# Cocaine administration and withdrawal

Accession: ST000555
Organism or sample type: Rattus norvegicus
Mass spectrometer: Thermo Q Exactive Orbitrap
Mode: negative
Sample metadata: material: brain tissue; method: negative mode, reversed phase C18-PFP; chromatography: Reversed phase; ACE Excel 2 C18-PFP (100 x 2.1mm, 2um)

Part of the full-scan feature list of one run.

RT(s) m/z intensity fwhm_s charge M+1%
314 618.7 1.0e4 7 - -
314 477.3 1.0e4 2 - -
314 758.1 9.3e3 6 - -
314 704.2 8.5e3 5 - -
314 829.5 8.0e3 5 - -
314 509.3 7.9e3 3 - -
314 749.4 7.8e3 3 - -
314 719.4 7.6e3 4 - -
314 919.2 7.3e3 11 - -
314 496.4 6.6e3 2 - -
314 744.9 6.6e3 4 - -
314 135.0 6.1e3 7 - -
314 760.0 6.0e3 7 - -
314 427.4 3.8e4 2 1 34
314 824.6 2.8e4 6 - -
314 356.0 2.6e4 4 - -
314 238.3 2.0e4 2 - -
314 916.5 1.8e4 2 - -
314 415.4 1.6e4 2 - -
314 605.2 1.4e4 3 1 52
314 425.4 1.3e4 4 - -
314 95.0 1.3e4 3 - -
314 971.3 1.2e4 2 - -
314 892.4 1.2e4 6 1 71
314 960.1 1.2e4 5 1 47
314 620.9 1.1e4 4 - -
314 842.6 1.1e4 4 1 71
314 811.3 1.1e4 2 - -
314 906.0 1.0e4 3 - -
314 660.2 7.7e3 3 - -
314 643.5 7.5e3 2 - -
314 734.3 7.5e3 3 - -
314 681.5 7.3e3 3 - -
314 97.1 7.0e3 3 - -
314 793.4 5.8e3 5 - -
314 138.1 5.8e3 4 - -
315 826.7 2.0e4 2 - -
315 438.3 1.9e4 3 - -
315 321.5 1.9e4 3 1 35
315 806.7 1.7e4 3 - -
315 564.9 1.6e4 2 - -
315 361.3 1.4e4 2 - -
315 464.9 1.4e4 3 - -
315 365.2 1.3e4 3 - -
315 328.4 9.8e3 4 - -
315 430.3 9.5e3 6 - -
315 310.3 3.4e4 2 - -
315 317.3 2.4e4 2 - -
315 359.1 1.9e4 3 - -
315 667.5 1.3e4 5 - -
315 917.1 1.1e4 4 - -
315 661.9 1.0e4 3 - -
315 567.5 9.2e3 3 - -
315 87.0 9.1e3 2 - -
315 609.5 7.9e3 3 - -
316 890.2 3.8e4 4 - -
316 957.9 2.5e4 4 - -
316 951.5 2.1e4 6 - -
316 868.4 1.1e4 5 - -
316 980.1 1.1e4 6 - -
316 820.0 1.1e4 2 - -
316 921.6 8.1e3 6 - -
316 460.8 7.9e3 5 - -
316 521.4 6.5e3 1 - -
316 491.0 6.2e3 3 - -
316 655.6 5.9e3 3 - -
316 320.9 3.7e4 1 - -
316 359.3 2.9e4 3 - -
316 931.1 2.8e4 6 - -
316 951.1 2.0e4 4 - -
316 884.3 2.0e4 6 - -
316 897.3 1.7e4 2 - -
316 956.9 1.6e4 2 - -
316 878.2 1.2e4 2 - -
316 423.2 1.0e4 2 - -
316 911.2 9.9e3 6 - -
316 638.4 9.6e3 3 - -
316 567.2 8.1e3 3 - -
316 730.5 8.0e3 5 - -
316 514.5 7.4e3 4 - -
316 954.9 6.9e3 3 - -
316 201.1 6.5e3 2 - -
316 372.6 3.2e4 2 - -
316 383.1 2.9e4 2 - -
316 726.6 1.8e4 3 - -
316 912.4 1.7e4 3 - -
316 309.2 1.6e4 5 - -
316 478.7 1.4e4 2 - -
316 865.3 1.4e4 4 - -
316 942.1 1.2e4 3 1 77
316 665.5 1.1e4 7 - -
316 308.3 1.0e4 2 - -
316 351.4 9.2e3 2 - -
316 231.2 8.8e3 2 - -
316 375.2 8.5e3 6 - -
316 640.3 7.6e3 2 - -
316 366.2 6.8e3 6 - -
316 437.3 6.6e3 2 - -
317 395.0 3.5e4 2 1 23
317 269.3 3.4e4 4 1 27
